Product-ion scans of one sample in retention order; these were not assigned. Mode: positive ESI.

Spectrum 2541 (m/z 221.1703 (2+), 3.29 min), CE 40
72.0446 (11), 85.0651 (8), 86.0683 (9), 90.0552 (100), 91.0585 (52), 98.0239 (13), 99.0274 (11), 116.0345 (13), 117.0380 (11), 125.0798 (17), 143.0900 (10), 185.1010 (38), 203.1113 (62), 221.1696 (10)

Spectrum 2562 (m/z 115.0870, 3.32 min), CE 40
55.0546 (16), 72.0810 (68), 98.0603 (75), 98.0967 (10), 115.0868 (100)

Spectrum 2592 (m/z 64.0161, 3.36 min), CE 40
51.6818 (70), 52.4836 (100), 53.8949 (77), 55.0463 (86), 56.8910 (79)

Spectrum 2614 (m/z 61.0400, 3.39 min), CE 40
55.1677 (2), 61.0400 (100)

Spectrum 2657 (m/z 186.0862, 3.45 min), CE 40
101.0695 (4), 111.0540 (100)

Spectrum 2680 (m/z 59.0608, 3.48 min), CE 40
51.0317 (2), 55.0095 (2), 59.0607 (100)

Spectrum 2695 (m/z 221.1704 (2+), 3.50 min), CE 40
58.0654 (10), 72.0445 (11), 85.0651 (9), 90.0552 (100), 91.0584 (48), 98.0240 (11), 99.0271 (10), 102.0916 (13), 116.0345 (11), 117.0380 (10), 125.0795 (18), 185.1008 (37), 203.1113 (60), 221.1702 (16)

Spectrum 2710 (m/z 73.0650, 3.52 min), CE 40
73.0650 (100)

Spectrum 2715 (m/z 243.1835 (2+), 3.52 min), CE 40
62.0604 (16), 81.0700 (22), 102.0915 (100), 111.0537 (43), 123.0443 (21), 123.1169 (43), 127.0505 (18), 133.0650 (24), 168.0760 (30), 193.1395 (40), 202.1079 (19), 243.1832 (99), 302.1977 (39), 359.5919 (14)

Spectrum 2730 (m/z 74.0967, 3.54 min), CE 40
56.0498 (1), 74.0966 (100)

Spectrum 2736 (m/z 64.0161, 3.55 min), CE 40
53.5514 (100), 59.6296 (97)

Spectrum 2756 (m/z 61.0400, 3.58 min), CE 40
61.0400 (100)

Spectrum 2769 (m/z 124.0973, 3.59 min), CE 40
80.0497 (100), 81.0534 (62), 83.0606 (56), 96.0451 (46), 96.0813 (29), 107.0610 (32)

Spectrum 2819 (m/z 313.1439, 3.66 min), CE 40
56.0498 (4), 91.0545 (100), 105.0450 (4), 149.0237 (42), 193.1341 (13)

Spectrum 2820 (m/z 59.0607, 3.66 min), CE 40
59.0495 (14), 59.0607 (100)

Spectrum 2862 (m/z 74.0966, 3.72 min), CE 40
74.0602 (3), 74.0966 (100)

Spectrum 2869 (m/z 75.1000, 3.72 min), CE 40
52.9490 (2), 58.0290 (24), 75.0999 (100)

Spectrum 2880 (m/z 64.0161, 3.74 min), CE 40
51.1583 (87), 51.4264 (80), 53.0892 (81), 55.5526 (79), 56.2989 (79), 56.6870 (89), 57.1222 (82), 57.3512 (80), 57.6543 (80), 58.0470 (82), 59.5570 (81), 59.6401 (100), 59.9207 (86), 60.5070 (83)

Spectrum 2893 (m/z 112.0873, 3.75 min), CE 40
70.0653 (82), 95.0238 (47), 95.0606 (100), 99.0044 (28), 112.0870 (70)

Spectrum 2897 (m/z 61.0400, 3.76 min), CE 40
51.3157 (2), 61.0400 (100)

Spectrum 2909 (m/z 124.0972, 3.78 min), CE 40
80.0497 (100), 81.0530 (74), 83.0605 (44), 96.0443 (58)

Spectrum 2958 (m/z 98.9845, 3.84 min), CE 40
82.0291 (4), 98.9845 (100)

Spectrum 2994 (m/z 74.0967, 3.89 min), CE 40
74.0603 (3), 74.0967 (100)

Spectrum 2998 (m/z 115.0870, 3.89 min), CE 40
55.0546 (19), 72.0811 (59), 93.9163 (10), 98.0603 (82), 115.0867 (100)

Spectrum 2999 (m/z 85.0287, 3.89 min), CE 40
57.0337 (9), 85.0286 (100)

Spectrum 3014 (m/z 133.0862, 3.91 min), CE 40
51.9063 (38), 105.0701 (100), 106.0656 (100), 107.9043 (53)

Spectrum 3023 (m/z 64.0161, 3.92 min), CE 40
50.1194 (93), 51.0567 (88), 51.5204 (89), 51.5726 (85), 52.9681 (78), 54.0212 (91), 54.4660 (100), 55.1638 (75), 55.1827 (80), 56.0598 (77), 57.8103 (90), 58.2322 (91), 58.7633 (92), 60.2367 (91)

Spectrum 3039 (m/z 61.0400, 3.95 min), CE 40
58.9476 (2), 61.0400 (100)

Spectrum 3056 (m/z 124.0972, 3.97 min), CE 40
63.9075 (56), 80.0495 (65), 83.0605 (100), 96.0445 (61)

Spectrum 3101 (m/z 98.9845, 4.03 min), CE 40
51.0134 (2), 98.9845 (100)

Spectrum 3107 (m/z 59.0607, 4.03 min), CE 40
59.0495 (18), 59.0607 (100)

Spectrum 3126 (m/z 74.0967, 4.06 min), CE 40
74.0603 (2), 74.0966 (100)

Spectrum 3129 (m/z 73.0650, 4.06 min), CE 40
73.0650 (100)

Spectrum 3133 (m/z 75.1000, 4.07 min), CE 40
58.0291 (25), 60.6156 (3), 67.2922 (3), 75.1000 (100)

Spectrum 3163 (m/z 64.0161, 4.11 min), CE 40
57.3672 (100)

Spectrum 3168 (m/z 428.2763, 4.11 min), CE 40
80.0197 (67), 85.8831 (70), 146.9378 (71), 193.1341 (93), 359.0321 (100)

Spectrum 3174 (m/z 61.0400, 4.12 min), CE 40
50.2865 (1), 50.3750 (1), 50.7572 (2), 51.5620 (1), 51.8085 (1), 52.2723 (1), 52.8301 (1), 54.2713 (1), 54.4378 (2), 54.6116 (2), 56.4320 (2), 58.0796 (2), 59.4278 (1), 61.0400 (100)

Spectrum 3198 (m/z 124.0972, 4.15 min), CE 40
83.0605 (100)

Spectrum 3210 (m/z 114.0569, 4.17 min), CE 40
72.0446 (15), 86.0715 (100)

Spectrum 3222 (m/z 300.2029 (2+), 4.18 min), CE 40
84.0810 (11), 89.0600 (89), 102.0917 (22), 123.1171 (14), 133.0862 (39), 152.1071 (22), 159.0657 (11), 177.1134 (20), 193.1389 (21), 202.1087 (12), 216.1227 (12), 272.1500 (11), 283.1753 (100), 300.2006 (34)

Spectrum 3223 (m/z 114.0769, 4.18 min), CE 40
72.0447 (14), 86.0715 (100)

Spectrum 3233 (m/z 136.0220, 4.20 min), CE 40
92.0497 (2), 95.0130 (1), 95.1146 (1), 102.0130 (1), 109.0108 (5), 111.8660 (1), 119.0357 (3), 136.0220 (100)

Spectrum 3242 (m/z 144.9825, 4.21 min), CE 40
121.9669 (100)

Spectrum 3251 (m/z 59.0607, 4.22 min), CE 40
59.0496 (18), 59.0608 (100)

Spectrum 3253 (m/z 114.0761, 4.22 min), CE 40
72.0449 (20), 86.0715 (100), 90.0442 (18)

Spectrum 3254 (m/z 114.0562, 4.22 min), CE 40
72.0446 (13), 86.0716 (100), 97.0029 (12)

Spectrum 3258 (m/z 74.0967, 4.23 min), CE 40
74.0604 (3), 74.0966 (100)

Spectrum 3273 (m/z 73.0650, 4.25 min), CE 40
57.7867 (4), 73.0650 (100)

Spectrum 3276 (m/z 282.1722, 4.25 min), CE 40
55.0545 (100), 59.0733 (72), 67.0548 (80), 69.0702 (86), 73.0472 (84), 219.7670 (98)

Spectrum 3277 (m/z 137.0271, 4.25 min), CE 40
70.0249 (21), 71.0497 (17), 116.9261 (18), 137.0256 (100)

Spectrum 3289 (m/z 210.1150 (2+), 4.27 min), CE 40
57.0339 (11), 70.0653 (12), 75.0442 (8), 88.0759 (35), 101.0407 (21), 106.0866 (100), 118.0865 (22), 139.1233 (31), 157.0668 (9), 175.0775 (5), 182.1181 (6), 192.1230 (5), 193.0879 (9), 210.1134 (8)

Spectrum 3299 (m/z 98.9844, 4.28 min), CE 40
98.9845 (100), 99.0446 (4), 99.0556 (26), 99.0920 (10)

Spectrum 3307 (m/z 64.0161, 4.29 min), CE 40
51.0267 (79), 51.5529 (82), 51.9567 (88), 52.2661 (77), 53.2064 (83), 54.6609 (87), 57.7132 (78), 58.3231 (77), 58.3839 (100), 58.7139 (83), 59.0112 (92), 59.4944 (86), 60.7188 (82), 62.0977 (77)

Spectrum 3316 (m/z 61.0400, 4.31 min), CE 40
51.2763 (2), 51.6469 (1), 53.1924 (1), 53.4330 (2), 54.9589 (2), 54.9926 (2), 55.3809 (2), 55.5654 (2), 57.7692 (2), 61.0400 (100)

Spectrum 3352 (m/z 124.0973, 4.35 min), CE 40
108.0406 (86), 115.1155 (100)

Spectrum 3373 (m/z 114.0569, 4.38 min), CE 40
75.0447 (13), 86.0716 (100)

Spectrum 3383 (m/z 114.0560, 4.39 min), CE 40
56.3730 (13), 86.0716 (100)

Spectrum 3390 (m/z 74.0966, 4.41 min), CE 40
57.0451 (1), 74.0967 (100)

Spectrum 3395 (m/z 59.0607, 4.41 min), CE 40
59.0496 (15), 59.0608 (100)

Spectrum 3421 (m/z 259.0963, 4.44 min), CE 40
58.0655 (6), 112.0509 (2), 123.1170 (2), 130.0430 (2), 161.0284 (2), 172.8757 (2), 203.1066 (3), 259.0968 (100)

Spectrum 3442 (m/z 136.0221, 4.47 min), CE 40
71.0494 (5), 92.0500 (1), 109.0109 (5), 111.9876 (1), 136.0220 (100)

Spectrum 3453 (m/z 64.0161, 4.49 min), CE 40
50.6627 (74), 50.7885 (78), 51.5875 (88), 53.8751 (79), 55.1718 (72), 55.4237 (96), 56.0309 (88), 58.0397 (88), 58.2719 (83), 58.9961 (94), 59.3535 (97), 59.3568 (94), 61.2516 (100), 61.6767 (97)

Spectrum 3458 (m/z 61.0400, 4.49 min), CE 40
56.8948 (2), 61.0400 (100)

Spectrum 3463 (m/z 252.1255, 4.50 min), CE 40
59.0495 (4), 83.0494 (13), 98.9844 (6), 115.0565 (11), 127.0564 (5), 141.0722 (12), 149.0230 (4), 159.0822 (5), 189.0932 (100), 192.2265 (3), 196.0608 (6), 235.0987 (4), 252.1247 (11)

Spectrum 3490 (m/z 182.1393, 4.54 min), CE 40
71.0606 (17), 83.0858 (20), 124.0026 (15), 139.1236 (100)

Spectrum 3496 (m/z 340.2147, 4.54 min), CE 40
66.0651 (26), 104.0709 (95), 115.0567 (36), 159.0831 (43), 251.7547 (28), 295.1579 (83), 340.2155 (100)

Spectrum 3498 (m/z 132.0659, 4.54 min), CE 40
54.1832 (33), 88.0757 (100), 106.1530 (34), 113.7986 (31), 125.3463 (35)

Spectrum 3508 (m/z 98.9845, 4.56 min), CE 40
50.0328 (3), 98.9845 (100)

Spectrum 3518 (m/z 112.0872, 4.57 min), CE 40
70.0654 (57), 86.9711 (24), 95.0608 (100), 98.9155 (23), 112.0875 (48)

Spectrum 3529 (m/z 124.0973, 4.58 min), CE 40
83.0604 (100)

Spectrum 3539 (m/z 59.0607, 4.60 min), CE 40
59.0217 (2), 59.0495 (19), 59.0607 (100)

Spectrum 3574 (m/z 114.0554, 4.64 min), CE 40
72.0445 (24), 79.0545 (33), 86.0714 (100), 96.0810 (20)

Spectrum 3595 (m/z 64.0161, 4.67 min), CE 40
51.2899 (100)

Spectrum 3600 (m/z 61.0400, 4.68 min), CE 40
61.0400 (100)

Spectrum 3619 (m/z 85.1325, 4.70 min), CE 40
61.8863 (100)

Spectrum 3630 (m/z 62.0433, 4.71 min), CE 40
62.0371 (59), 62.0433 (100)

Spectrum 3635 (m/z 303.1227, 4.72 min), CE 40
89.1218 (1), 127.0390 (3), 303.1229 (100)

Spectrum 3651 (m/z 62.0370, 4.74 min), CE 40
62.0371 (66), 62.0432 (100)

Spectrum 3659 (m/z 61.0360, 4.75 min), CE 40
61.0400 (100)

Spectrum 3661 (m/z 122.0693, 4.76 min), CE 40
56.0499 (68), 86.8960 (45), 95.0493 (77), 104.0712 (100)

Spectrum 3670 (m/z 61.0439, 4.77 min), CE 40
61.0400 (100)

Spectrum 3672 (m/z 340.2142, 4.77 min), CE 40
115.0560 (33), 159.0831 (38), 247.8783 (23), 295.1575 (100), 340.2169 (100)

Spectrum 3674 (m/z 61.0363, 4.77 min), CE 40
61.0399 (100)

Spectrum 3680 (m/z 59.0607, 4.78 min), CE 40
55.0962 (2), 56.9807 (2), 59.0607 (100)

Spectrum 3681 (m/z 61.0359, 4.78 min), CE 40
61.0400 (100), 85.2847 (1), 140.4691 (1), 189.8466 (1), 202.1729 (1), 230.4925 (1)

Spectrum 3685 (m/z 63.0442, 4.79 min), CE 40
63.0442 (100)

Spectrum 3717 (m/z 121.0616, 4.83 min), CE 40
61.0399 (100), 74.1426 (12), 87.3355 (13)

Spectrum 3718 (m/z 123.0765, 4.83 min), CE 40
81.0700 (53), 97.9874 (25), 111.9342 (24), 123.0803 (100)

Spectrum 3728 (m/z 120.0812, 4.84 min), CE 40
61.0401 (16), 93.0702 (7), 103.0546 (26), 120.0811 (100)

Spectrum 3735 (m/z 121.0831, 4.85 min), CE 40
89.7361 (76), 113.3498 (100), 116.1953 (77)

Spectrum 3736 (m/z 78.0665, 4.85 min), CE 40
54.6575 (18), 61.0400 (100)

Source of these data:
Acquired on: Thermo Q Exactive HF-X Orbitrap
Run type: pooled QC
Method: positive ion data-dependent MS/MS
Run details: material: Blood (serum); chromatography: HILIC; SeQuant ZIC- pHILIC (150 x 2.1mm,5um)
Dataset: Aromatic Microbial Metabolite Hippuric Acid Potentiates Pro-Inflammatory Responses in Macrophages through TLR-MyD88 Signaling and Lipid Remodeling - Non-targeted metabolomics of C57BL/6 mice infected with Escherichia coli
